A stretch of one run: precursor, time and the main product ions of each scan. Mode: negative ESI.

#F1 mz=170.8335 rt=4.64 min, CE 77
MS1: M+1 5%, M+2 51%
big peaks (>50%): 170.8332 | mid-size peaks (15-50%): 47.9204 48.9746

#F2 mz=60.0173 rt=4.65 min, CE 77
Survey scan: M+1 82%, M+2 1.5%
big peaks (>50%): 60.0173

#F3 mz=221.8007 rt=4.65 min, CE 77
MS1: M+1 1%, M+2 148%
big peaks (>50%): 123.9023 | small peaks (<15%): 221.8010

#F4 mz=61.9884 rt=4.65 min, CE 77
big peaks (>50%): 61.9885 | small peaks (<15%): 45.9935

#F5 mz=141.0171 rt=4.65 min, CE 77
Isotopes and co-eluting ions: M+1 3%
big peaks (>50%): 59.0139

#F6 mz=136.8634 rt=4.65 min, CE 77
big peaks (>50%): 136.8630 | small peaks (<15%): 46.5436 59.0139 92.9771 94.3864 104.6877 110.5637

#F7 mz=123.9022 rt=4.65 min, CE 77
big peaks (>50%): 123.9023 | small peaks (<15%): 41.0146 57.9268 82.0412

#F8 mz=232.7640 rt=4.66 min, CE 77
big peaks (>50%): 132.8680 134.8655 | small peaks (<15%): 232.7641

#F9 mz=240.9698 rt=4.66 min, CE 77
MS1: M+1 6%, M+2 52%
big peaks (>50%): 59.0139 | small peaks (<15%): 116.9349

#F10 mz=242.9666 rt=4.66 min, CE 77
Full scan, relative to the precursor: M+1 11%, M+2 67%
big peaks (>50%): 59.0140 | small peaks (<15%): 50.3542 54.6937 90.8389

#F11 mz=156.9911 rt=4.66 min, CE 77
big peaks (>50%): 59.0140 112.9223

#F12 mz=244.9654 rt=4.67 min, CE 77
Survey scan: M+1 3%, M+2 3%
big peaks (>50%): 59.0140 | small peaks (<15%): 110.1171 123.9018 146.9092

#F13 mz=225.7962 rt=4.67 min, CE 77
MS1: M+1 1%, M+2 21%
big peaks (>50%): 125.9000 | mid-size peaks (15-50%): 123.9024 127.8976 225.7962

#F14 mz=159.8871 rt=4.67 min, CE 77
big peaks (>50%): 61.9884 | mid-size peaks (15-50%): 159.8874 | small peaks (<15%): 57.4200

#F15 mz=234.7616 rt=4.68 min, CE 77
big peaks (>50%): 134.8655 | mid-size peaks (15-50%): 132.8680 136.8630 | small peaks (<15%): 234.7616

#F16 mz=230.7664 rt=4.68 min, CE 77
big peaks (>50%): 132.8681 | small peaks (<15%): 230.7664

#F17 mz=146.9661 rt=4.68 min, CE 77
big peaks (>50%): 61.9885 | small peaks (<15%): 45.9936

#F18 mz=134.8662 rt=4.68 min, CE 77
big peaks (>50%): 134.8656 | small peaks (<15%): 134.8923

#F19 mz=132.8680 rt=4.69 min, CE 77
big peaks (>50%): 132.8681 | small peaks (<15%): 65.0144 106.0412

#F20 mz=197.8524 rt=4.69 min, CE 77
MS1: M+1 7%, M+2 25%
big peaks (>50%): 61.9885

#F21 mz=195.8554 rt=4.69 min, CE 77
big peaks (>50%): 61.9885 | small peaks (<15%): 45.9935

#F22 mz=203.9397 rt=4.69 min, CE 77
big peaks (>50%): 106.0413 125.9003 | mid-size peaks (15-50%): 61.9885 123.9020 | small peaks (<15%): 147.8693

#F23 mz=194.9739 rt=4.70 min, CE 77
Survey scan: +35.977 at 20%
big peaks (>50%): 106.0413

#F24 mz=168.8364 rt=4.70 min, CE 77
big peaks (>50%): 168.8372 | mid-size peaks (15-50%): 41.1517 41.5613 46.8037 64.8260 69.0097 121.6452

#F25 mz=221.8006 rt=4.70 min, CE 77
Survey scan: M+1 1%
big peaks (>50%): 123.9023 | mid-size peaks (15-50%): 221.8007

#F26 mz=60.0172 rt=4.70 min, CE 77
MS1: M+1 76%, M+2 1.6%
big peaks (>50%): 60.0173

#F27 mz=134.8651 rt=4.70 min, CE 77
big peaks (>50%): 134.8656 | small peaks (<15%): 134.8298 134.8393 134.8424 134.9085 135.0452

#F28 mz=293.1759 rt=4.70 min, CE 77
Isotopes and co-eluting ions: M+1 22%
big peaks (>50%): 221.1549 236.1054 | mid-size peaks (15-50%): 220.1469 | small peaks (<15%): 71.0143 129.9675 192.1156 274.8809

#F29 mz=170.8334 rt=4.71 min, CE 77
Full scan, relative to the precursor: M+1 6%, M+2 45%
big peaks (>50%): 170.8335 | mid-size peaks (15-50%): 44.2004 52.6674 76.4483 87.4612 99.9641 | small peaks (<15%): 78.5233

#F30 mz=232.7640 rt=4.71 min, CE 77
big peaks (>50%): 132.8680 134.8655 | small peaks (<15%): 232.7642

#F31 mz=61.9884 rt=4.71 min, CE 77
big peaks (>50%): 61.9885 | small peaks (<15%): 45.9936

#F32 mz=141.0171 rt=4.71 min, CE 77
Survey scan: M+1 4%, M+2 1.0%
big peaks (>50%): 59.0139

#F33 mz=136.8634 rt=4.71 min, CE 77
big peaks (>50%): 136.8630 | small peaks (<15%): 53.0401 59.0139 65.0556 92.9772

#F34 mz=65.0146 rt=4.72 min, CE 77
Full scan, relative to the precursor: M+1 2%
big peaks (>50%): 65.0146 | small peaks (<15%): 49.2180

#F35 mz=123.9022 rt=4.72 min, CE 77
big peaks (>50%): 123.9022 | small peaks (<15%): 41.0145 44.0177 82.0299 82.0411 95.1065

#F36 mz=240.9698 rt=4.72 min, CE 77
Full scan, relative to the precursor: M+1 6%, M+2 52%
big peaks (>50%): 59.0139

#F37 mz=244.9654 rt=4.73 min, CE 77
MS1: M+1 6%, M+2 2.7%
big peaks (>50%): 59.0139 | small peaks (<15%): 51.0861 75.7620 87.6609 117.4762 123.9023 152.2153

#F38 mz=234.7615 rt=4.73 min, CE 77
big peaks (>50%): 134.8655 | mid-size peaks (15-50%): 132.8680 136.8630 | small peaks (<15%): 59.0139 234.7616

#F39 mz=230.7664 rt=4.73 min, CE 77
big peaks (>50%): 132.8680 | small peaks (<15%): 230.7669

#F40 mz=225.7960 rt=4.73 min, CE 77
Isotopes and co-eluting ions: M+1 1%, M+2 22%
big peaks (>50%): 125.9000 | mid-size peaks (15-50%): 123.9022 127.8975 225.7962

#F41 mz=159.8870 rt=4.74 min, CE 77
big peaks (>50%): 61.9885 | mid-size peaks (15-50%): 159.8875 | small peaks (<15%): 104.8095

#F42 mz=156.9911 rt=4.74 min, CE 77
big peaks (>50%): 59.0140 112.9226 | small peaks (<15%): 142.0126

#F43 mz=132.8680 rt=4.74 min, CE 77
big peaks (>50%): 132.8681 | small peaks (<15%): 132.8948

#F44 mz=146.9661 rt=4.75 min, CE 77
big peaks (>50%): 61.9885

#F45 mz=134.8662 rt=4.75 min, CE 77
big peaks (>50%): 134.8656 | small peaks (<15%): 134.8304

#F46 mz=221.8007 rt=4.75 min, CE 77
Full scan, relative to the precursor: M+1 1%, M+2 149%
big peaks (>50%): 123.9022 | mid-size peaks (15-50%): 221.8006

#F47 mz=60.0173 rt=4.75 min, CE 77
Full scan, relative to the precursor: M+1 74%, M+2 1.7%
big peaks (>50%): 60.0173

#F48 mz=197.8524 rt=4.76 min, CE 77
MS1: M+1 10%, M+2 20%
big peaks (>50%): 61.9885

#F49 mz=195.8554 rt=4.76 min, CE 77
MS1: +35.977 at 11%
big peaks (>50%): 61.9885 | small peaks (<15%): 45.9935

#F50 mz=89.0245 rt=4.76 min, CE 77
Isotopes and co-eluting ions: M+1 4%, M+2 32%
big peaks (>50%): 89.0245 | mid-size peaks (15-50%): 43.0191 | small peaks (<15%): 69.9810

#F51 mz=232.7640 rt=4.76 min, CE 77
big peaks (>50%): 132.8680 134.8655 | small peaks (<15%): 232.7641

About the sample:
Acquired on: Thermo Orbitrap Exploris 240
Sample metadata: run type: blank; material: Bacterial cells
Study: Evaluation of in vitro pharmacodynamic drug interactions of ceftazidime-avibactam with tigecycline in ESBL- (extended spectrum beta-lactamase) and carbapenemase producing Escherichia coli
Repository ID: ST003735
